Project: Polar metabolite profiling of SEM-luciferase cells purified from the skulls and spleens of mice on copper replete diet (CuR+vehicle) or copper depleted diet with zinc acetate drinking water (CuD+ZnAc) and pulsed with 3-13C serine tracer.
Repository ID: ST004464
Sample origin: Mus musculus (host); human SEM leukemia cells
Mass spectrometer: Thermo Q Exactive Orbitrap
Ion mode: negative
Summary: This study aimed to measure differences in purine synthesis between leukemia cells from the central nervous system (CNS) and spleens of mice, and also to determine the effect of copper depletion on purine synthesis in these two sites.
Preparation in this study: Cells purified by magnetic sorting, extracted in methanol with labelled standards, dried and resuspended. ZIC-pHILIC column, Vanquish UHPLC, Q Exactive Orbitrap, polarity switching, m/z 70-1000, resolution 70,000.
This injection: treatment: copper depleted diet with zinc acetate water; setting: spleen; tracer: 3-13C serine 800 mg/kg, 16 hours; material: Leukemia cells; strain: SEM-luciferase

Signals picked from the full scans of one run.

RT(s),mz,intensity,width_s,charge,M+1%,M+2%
337,216.015,1.6e6,24,-,-,-
337,123.995,6.3e5,24,-,-,-
338,584.979,1.4e6,14,-,-,-
338,708.148,7.2e5,9,-,-,-
338,406.994,7.1e5,16,-,-,-
338,169.988,5.8e5,10,-,-,-
338,96.009,4.8e5,12,-,-,-
339,418.943,7.2e5,29,-,-,-
340,152.985,6.3e5,26,-,-,-
340,243.063,5.9e5,41,-,-,-
341,394.917,9.3e5,22,-,-,-
341,213.982,7.1e5,16,-,-,-
341,693.130,4.8e5,20,-,-,-
341,137.036,3.8e5,10,-,-,-
343,234.985,6.5e5,17,-,-,-
344,153.992,1.3e6,24,-,-,-
344,153.993,9.0e5,17,-,-,-
344,126.020,6.1e5,30,-,-,-
344,205.160,3.5e5,5,-,-,-
346,91.717,5.5e5,21,-,-,-
347,236.969,5.9e5,13,-,-,-
347,154.981,3.7e5,15,-,-,-
351,116.072,2.5e6,25,-,-,-
351,232.993,5.5e5,10,-,-,-
352,228.997,4.6e5,16,-,-,-
353,352.982,5.3e5,15,-,-,-
353,246.043,4.5e5,20,-,-,-
354,121.030,1.0e6,87,-,-,-
354,154.004,7.6e5,10,-,-,-
354,258.000,7.2e5,16,-,-,-
354,198.002,5.2e5,9,-,-,-
354,90.327,3.0e5,15,-,-,-
355,234.970,6.1e5,13,-,-,-
355,708.148,6.0e5,10,-,-,-
355,88.107,5.8e5,15,-,-,-
355,84.332,3.1e5,14,-,-,-
357,815.924,4.1e5,13,-,-,-
357,88.108,3.5e5,7,-,-,-
357,98.994,2.8e5,15,-,-,-
358,243.990,3.7e5,12,-,-,-
359,122.086,3.1e6,9,-,-,-
359,277.010,7.3e5,35,-,-,-
359,378.972,7.0e5,24,-,-,-
359,130.088,3.5e5,24,-,-,-
360,201.026,6.4e5,19,-,-,-
361,120.070,2.4e6,20,-,-,-
362,760.969,2.7e6,15,1,30,16
362,120.999,1.7e6,6,-,-,-
362,201.114,4.0e5,17,-,-,-
362,345.028,3.1e5,8,-,-,-
363,275.022,3.3e6,10,1,12,-
363,119.035,3.1e6,6,-,-,-
363,363.039,1.9e6,13,-,-,-
363,159.011,1.8e6,8,-,-,-
363,203.037,9.8e5,7,-,-,-
363,274.026,8.6e5,10,-,-,-
363,247.027,7.8e5,8,-,-,-
363,447.060,6.7e5,12,-,-,-
363,774.966,6.0e5,8,-,-,-
363,293.033,5.3e5,6,-,-,-
363,300.018,5.0e5,12,-,-,-
363,331.049,4.0e5,9,-,-,-
363,568.984,4.0e5,6,-,-,-
363,249.026,3.3e5,9,-,-,-
363,246.024,3.2e5,17,-,-,-
365,172.026,2.9e6,14,1,10,-
365,115.004,2.5e6,5,-,-,-
365,127.004,2.2e6,5,-,-,-
365,207.051,2.0e6,65,-,-,-
365,382.966,1.9e6,16,-,-,-
365,187.098,1.5e6,14,-,-,-
365,588.992,7.6e5,20,-,-,-
365,335.063,7.1e5,16,-,-,-
365,523.076,6.9e5,12,-,-,-
365,319.049,6.8e5,13,-,-,-
365,315.037,5.4e5,18,-,-,-
365,245.016,4.4e5,10,-,-,-
365,263.041,4.0e5,7,-,-,-
365,493.065,4.0e5,13,-,-,-
365,158.015,3.9e5,7,-,-,-
365,292.012,3.7e5,13,-,-,-
365,124.004,3.3e5,8,-,-,-
365,200.998,2.9e5,8,-,-,-
365,503.197,2.9e5,7,-,-,-
366,365.016,8.0e5,10,-,-,-
366,362.043,6.4e5,15,-,-,-
366,116.036,5.6e5,33,-,-,-
366,161.036,4.9e5,31,-,-,-
366,166.015,4.0e5,7,-,-,-
366,175.014,3.8e5,12,-,-,-
366,185.046,3.4e5,7,-,-,-
367,142.015,1.5e6,15,-,-,-
367,203.057,8.4e5,16,-,-,-
367,425.990,4.7e5,8,-,-,-
367,389.821,3.9e5,14,-,-,-
367,375.039,3.3e5,9,-,-,-
368,555.023,2.3e6,12,1,23,37
368,387.822,9.8e5,13,-,-,-
368,316.740,8.8e5,8,-,-,-
368,373.023,8.7e5,16,-,-,-
